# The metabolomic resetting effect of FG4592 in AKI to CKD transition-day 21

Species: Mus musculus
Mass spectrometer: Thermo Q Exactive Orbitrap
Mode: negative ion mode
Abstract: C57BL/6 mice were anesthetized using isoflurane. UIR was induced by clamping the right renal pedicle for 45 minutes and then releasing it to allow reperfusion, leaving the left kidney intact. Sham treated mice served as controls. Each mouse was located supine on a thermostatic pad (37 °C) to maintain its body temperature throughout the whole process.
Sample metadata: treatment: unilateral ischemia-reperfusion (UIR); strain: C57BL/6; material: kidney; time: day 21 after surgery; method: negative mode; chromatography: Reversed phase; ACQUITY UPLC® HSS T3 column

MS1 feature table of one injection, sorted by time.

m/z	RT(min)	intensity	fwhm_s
117.018	4.39	2.4e5	4
104.034	4.39	1.8e5	2
144.065	4.39	1.6e5	11
130.982	4.39	3.8e5	4
237.092	4.40	4.7e4	18
130.050	4.43	2.0e5	2
104.034	4.43	2.0e5	8
116.927	4.44	7.8e5	5
134.893	4.44	6.4e5	11
126.030	4.44	1.1e5	28
96.968	4.44	9.9e4	48
158.081	4.45	4.2e5	9
130.982	4.45	4.0e5	7
134.046	4.45	3.4e5	9
151.025	4.45	3.0e5	4
121.028	4.45	3.0e5	74
160.975	4.45	3.0e5	5
137.023	4.45	2.5e5	4
117.018	4.45	2.4e5	8
145.049	4.45	1.6e5	5
127.014	4.45	1.4e5	33
147.029	4.45	1.1e5	14
288.937	4.45	8.5e4	119
151.025	4.47	2.8e5	4
160.975	4.47	2.6e5	2
142.050	4.50	2.6e5	41
116.927	4.50	7.9e5	2
116.034	4.51	1.8e5	2
145.049	4.51	1.5e5	2
130.050	4.52	2.1e5	5
160.975	4.52	2.6e5	10
116.927	4.53	7.7e5	2
158.081	4.53	4.1e5	5
137.023	4.54	2.3e5	5
144.065	4.55	1.8e5	2
117.927	4.55	1.1e5	15
116.927	4.56	8.2e5	2
158.081	4.56	4.1e5	2
161.044	4.56	3.9e5	19
118.050	4.56	2.8e5	9
137.023	4.56	2.4e5	6
104.034	4.56	2.2e5	4
101.023	4.57	8.4e5	16
134.893	4.57	6.1e5	2
117.018	4.57	2.1e5	2
125.034	4.57	2.1e5	32
130.050	4.57	2.0e5	3
144.065	4.57	1.6e5	2
134.893	4.58	6.0e5	1
131.034	4.58	2.2e5	18
146.960	4.58	1.3e5	65
118.050	4.59	2.4e5	12
134.046	4.60	3.1e5	2
145.097	4.60	1.1e5	146
125.034	4.63	2.2e5	2
134.046	4.65	3.1e5	3
134.893	4.65	5.5e5	1
137.023	4.65	2.3e5	2
188.092	4.65	1.0e5	37
116.927	4.66	7.6e5	7
117.927	4.66	1.1e5	18
119.035	4.66	9.8e4	6
125.034	4.67	2.7e5	4
142.050	4.67	2.5e5	6
130.050	4.67	2.2e5	14
160.975	4.67	2.6e5	13
174.022	4.67	3.6e4	14
112.984	4.68	4.4e5	23
130.982	4.69	3.6e5	6
129.018	4.69	1.5e5	11
134.046	4.70	3.1e5	3
151.025	4.70	3.0e5	4
144.065	4.70	1.8e5	9
116.927	4.71	7.4e5	2
218.996	4.71	4.9e4	15
116.070	4.72	4.1e5	2
134.046	4.73	3.4e5	4
251.079	4.73	6.8e4	18
365.136	4.74	9.6e4	18
104.034	4.75	1.7e5	2
116.927	4.75	7.6e5	2
126.030	4.75	1.2e5	21
130.982	4.76	3.2e5	2
263.044	4.76	2.1e5	5
91.002	4.76	1.5e5	3
158.081	4.76	4.8e5	8
227.067	4.76	2.3e5	7
273.073	4.76	2.1e5	6
144.065	4.76	1.6e5	2
311.029	4.76	6.3e4	5
290.064	4.77	6.0e4	5
104.034	4.78	1.8e5	1
369.099	4.78	3.4e5	4
130.982	4.78	3.4e5	2
151.025	4.78	3.0e5	5
118.050	4.78	2.4e5	9
145.049	4.78	1.7e5	16
101.023	4.80	8.1e5	4
116.070	4.80	4.3e5	3
144.065	4.80	1.8e5	6
117.018	4.80	2.6e5	6
130.982	4.82	3.2e5	3
129.018	4.82	1.5e5	2
151.025	4.84	3.1e5	7
116.034	4.85	2.1e5	25
134.894	4.85	5.8e5	2
116.070	4.85	4.3e5	11
130.050	4.86	2.0e5	2
129.018	4.86	1.3e5	3
104.034	4.86	1.9e5	3
137.023	4.87	2.3e5	10
130.050	4.89	1.9e5	2
732.290	4.89	4.2e4	4
117.018	4.90	2.2e5	3
137.023	4.90	2.1e5	2
130.982	4.92	3.2e5	4
130.050	4.92	2.0e5	2
104.034	4.92	1.8e5	2
237.091	4.92	7.2e4	10
158.081	4.93	7.4e5	10
134.893	4.93	6.7e5	5
160.975	4.93	2.2e5	58
144.065	4.93	1.7e5	5
152.001	4.93	3.7e4	23
118.050	4.94	2.3e5	6
126.030	4.94	1.1e5	2
175.959	4.94	4.6e4	137
179.034	4.94	4.3e4	11
151.025	4.95	3.1e5	3
143.914	4.95	2.4e5	45
190.054	4.95	1.1e5	7
101.023	4.96	8.8e5	9
158.081	4.96	7.8e5	5
116.927	4.96	7.1e5	7
122.023	4.96	4.8e5	87
137.023	4.96	2.4e5	8
117.018	4.96	2.3e5	11
146.960	4.96	1.4e5	156
269.067	4.96	1.2e5	10
206.045	4.96	8.9e4	7
117.927	4.96	8.8e4	10
134.046	4.98	4.0e5	13
255.881	4.98	3.3e4	19
130.050	4.99	2.2e5	6
273.892	4.99	8.7e4	32
252.088	4.99	6.0e4	15
213.879	4.99	3.5e4	32
134.893	5.02	6.3e5	3
266.090	5.03	5.8e4	11
177.902	5.03	3.9e4	29
469.545	5.03	3.8e4	2
134.046	5.04	6.6e5	11
126.030	5.05	1.1e5	11
330.070	5.07	1.3e5	4
303.051	5.07	1.3e5	4
297.119	5.07	7.8e4	9
305.048	5.07	4.0e4	4
118.050	5.09	2.2e5	5
381.054	5.09	7.9e4	3
351.035	5.09	7.6e4	4
268.071	5.09	6.5e4	3
335.061	5.09	5.9e4	3
535.155	5.09	4.2e4	3
366.999	5.09	4.1e4	3
178.948	5.09	3.5e4	9
101.023	5.09	8.0e5	2
134.893	5.09	7.1e5	8
220.918	5.09	6.6e5	9
156.065	5.09	5.2e5	9
116.070	5.09	4.2e5	10
224.912	5.09	2.1e5	9
383.115	5.09	2.1e5	6
430.975	5.09	5.8e4	3
428.978	5.09	5.2e4	3
397.032	5.09	4.7e4	4
87.007	5.10	4.1e5	4
137.023	5.10	2.4e5	3
134.894	5.11	5.0e5	3
130.982	5.11	2.8e5	2
129.054	5.11	2.3e5	90
293.115	5.11	9.0e4	6
188.001	5.12	2.0e5	11
145.049	5.12	1.7e5	23
101.023	5.12	8.7e5	7
116.034	5.12	2.1e5	14
303.084	5.13	5.1e4	9
117.018	5.14	2.2e5	4
257.078	5.14	1.5e5	7
237.091	5.14	1.3e5	4
316.532	5.14	4.0e4	2
173.957	5.14	4.1e4	10
119.033	5.15	9.3e4	32
154.946	5.15	6.4e4	10
150.041	5.15	4.1e4	3
134.893	5.16	5.5e5	3
336.860	5.16	6.7e4	10
172.957	5.17	3.3e5	11
334.863	5.17	6.3e4	8
118.050	5.19	2.4e5	5
137.023	5.19	2.3e5	6
122.897	5.19	1.1e5	7
134.046	5.19	4.1e5	3
481.058	5.19	4.0e4	2
344.077	5.19	3.6e4	7
365.136	5.20	4.8e5	4
164.890	5.21	8.3e5	7
226.891	5.22	1.5e5	16
126.029	5.22	1.1e5	6
222.897	5.23	4.9e5	15
224.894	5.23	4.9e5	16
87.007	5.23	4.3e5	13
130.982	5.23	2.7e5	68
409.085	5.23	4.9e4	6
137.023	5.24	2.2e5	3
164.057	5.24	1.7e5	4
262.820	5.24	1.6e5	10
125.045	5.24	4.0e4	6
573.611	5.24	3.4e4	6
224.056	5.25	8.3e4	4
264.817	5.25	5.3e4	10
902.168	5.25	4.1e4	6
444.973	5.26	1.4e5	9
164.890	5.27	8.5e5	3
326.796	5.27	1.8e5	8
446.970	5.27	1.6e5	9
237.091	5.27	1.2e5	4
322.802	5.27	1.1e5	9
328.793	5.27	7.3e4	8
360.072	5.28	4.1e5	3
324.799	5.28	2.4e5	8
131.034	5.28	2.2e5	38
260.822	5.28	1.5e5	11
722.144	5.28	8.9e4	9
757.644	5.28	4.9e4	10
590.123	5.28	4.1e4	7
602.128	5.28	3.4e4	5
914.173	5.29	4.1e4	6
705.632	5.29	3.4e4	4
898.675	5.30	3.9e4	9
878.670	5.30	3.4e4	9
251.079	5.31	3.2e5	3
118.050	5.31	2.5e5	4
581.112	5.31	6.8e4	3
425.597	5.31	4.5e4	3
852.200	5.32	5.4e4	4
894.170	5.32	8.5e4	7
726.649	5.32	5.7e4	4
605.621	5.32	4.9e4	6
597.623	5.32	4.5e4	5
188.092	5.33	4.6e5	4
899.176	5.33	4.2e4	5
882.164	5.33	3.8e4	9
101.023	5.34	8.7e5	4
137.023	5.34	2.5e5	11
565.614	5.34	9.6e4	4
742.147	5.34	9.6e4	8
335.066	5.34	7.6e4	3
714.644	5.34	4.7e4	3
739.157	5.34	4.0e4	3
909.666	5.34	3.5e4	7
297.119	5.35	8.3e4	4
733.135	5.35	5.8e4	4
754.152	5.35	5.7e4	3
606.121	5.35	3.8e4	4
561.108	5.35	1.2e5	4
710.137	5.35	4.2e4	7
164.061	5.35	4.1e4	5
147.044	5.37	4.7e5	6
115.039	5.37	1.2e5	529
164.063	5.37	1.2e5	5
737.641	5.37	1.1e5	7
449.091	5.37	3.6e4	5
266.090	5.38	8.6e4	4
906.172	5.38	5.4e4	5
429.088	5.38	4.9e4	6
750.148	5.38	4.4e4	4
190.054	5.38	3.7e4	6
753.137	5.38	3.4e4	8
383.115	5.39	3.9e5	4
582.126	5.39	8.0e4	3
874.168	5.39	7.3e4	5
889.664	5.39	6.4e4	6
901.670	5.39	4.6e4	5
252.088	5.40	2.5e5	4
257.078	5.40	1.9e5	6
293.055	5.40	8.8e4	5
886.172	5.40	5.8e4	7
303.084	5.40	5.6e4	7
570.120	5.40	4.9e4	3
289.050	5.40	4.2e4	8
885.158	5.40	3.3e4	3
320.073	5.40	3.3e4	3
101.023	5.41	8.3e5	5
193.061	5.41	1.1e5	5
253.032	5.41	4.1e4	5
147.029	5.42	1.4e5	46
585.617	5.42	1.2e5	10
581.112	5.42	9.3e4	5
278.035	5.42	6.9e4	5
578.121	5.42	6.0e4	4
601.114	5.42	5.5e4	10
718.139	5.42	5.2e4	9
129.054	5.43	8.3e5	5
147.044	5.43	8.2e5	3
344.077	5.43	7.5e4	3
343.995	5.43	6.2e4	9
161.081	5.43	4.8e4	12
191.019	5.43	4.2e4	9
589.626	5.43	3.9e4	3
115.919	5.44	4.8e5	6
278.052	5.44	3.4e5	10
294.030	5.44	1.9e5	9
232.059	5.44	1.5e5	10
133.013	5.44	1.0e5	10
165.068	5.44	9.8e4	9
246.994	5.44	9.6e4	5
397.126	5.44	9.4e4	5
117.054	5.44	9.3e4	136
597.623	5.44	8.7e4	5
843.189	5.44	5.9e4	5
269.015	5.44	5.3e4	7
206.996	5.44	4.7e4	8
218.012	5.44	4.4e4	5
593.117	5.45	1.7e5	3
308.099	5.45	1.6e5	8
263.997	5.45	1.3e5	4
734.150	5.45	1.2e5	4
195.905	5.45	1.1e5	31
210.077	5.45	7.1e4	5
421.091	5.45	7.0e4	5
312.003	5.45	6.2e4	10
100.932	5.45	5.9e4	4
116.919	5.45	5.6e4	5
215.032	5.45	5.5e4	5
132.922	5.45	4.2e4	8
123.027	5.45	4.0e4	31
431.076	5.45	3.8e4	4
166.043	5.45	3.7e4	11
316.890	5.45	3.5e4	8
232.119	5.45	3.4e4	12
134.046	5.46	4.8e5	23
116.034	5.46	2.1e5	14
148.043	5.46	1.5e5	5
136.033	5.46	1.1e5	476
745.141	5.46	8.6e4	4
717.638	5.46	8.6e4	6
211.988	5.46	7.9e4	15
881.666	5.46	7.3e4	4
749.646	5.46	6.3e4	10
869.661	5.46	5.5e4	8
713.132	5.46	4.7e4	7
175.060	5.46	4.6e4	18
319.991	5.46	4.3e4	4
172.061	5.46	3.9e4	13
729.644	5.47	1.7e5	7
588.611	5.47	8.9e4	3
740.634	5.47	5.6e4	3
367.030	5.49	7.0e4	3
834.178	5.49	6.5e4	4
176.057	5.49	5.4e4	6
382.994	5.49	4.2e4	3
284.066	5.49	3.6e4	2
416.585	5.49	1.7e5	4
379.115	5.49	8.7e4	6
323.074	5.49	5.0e4	4
897.163	5.49	4.3e4	5
174.022	5.50	9.4e4	9
301.093	5.50	4.4e4	5
87.007	5.51	4.5e5	24
347.099	5.51	2.6e5	4
337.070	5.51	1.7e5	6
159.085	5.51	1.0e5	12
364.089	5.51	8.3e4	5
152.001	5.51	4.0e4	15
116.034	5.51	2.1e5	13
127.014	5.51	1.5e5	80
300.182	5.51	7.2e4	3
167.045	5.52	4.5e4	13
232.028	5.53	4.7e5	5
436.173	5.53	1.8e5	7
264.001	5.53	9.0e4	5
295.130	5.53	4.4e4	7
118.050	5.53	2.5e5	21
263.023	5.53	1.1e5	4
281.108	5.53	6.5e4	11
725.639	5.53	5.7e4	7
116.070	5.54	4.8e5	32
126.030	5.54	1.2e5	30
568.608	5.54	1.1e5	7
199.006	5.54	6.2e4	8
134.893	5.54	6.3e5	3
437.177	5.54	4.2e4	6
263.098	5.55	1.7e5	12
593.117	5.55	1.1e5	3
441.094	5.55	1.0e5	4
725.138	5.55	9.3e4	5
720.632	5.55	7.0e4	4
877.161	5.55	4.0e4	7
843.189	5.55	3.9e4	4
883.197	5.55	3.8e4	3
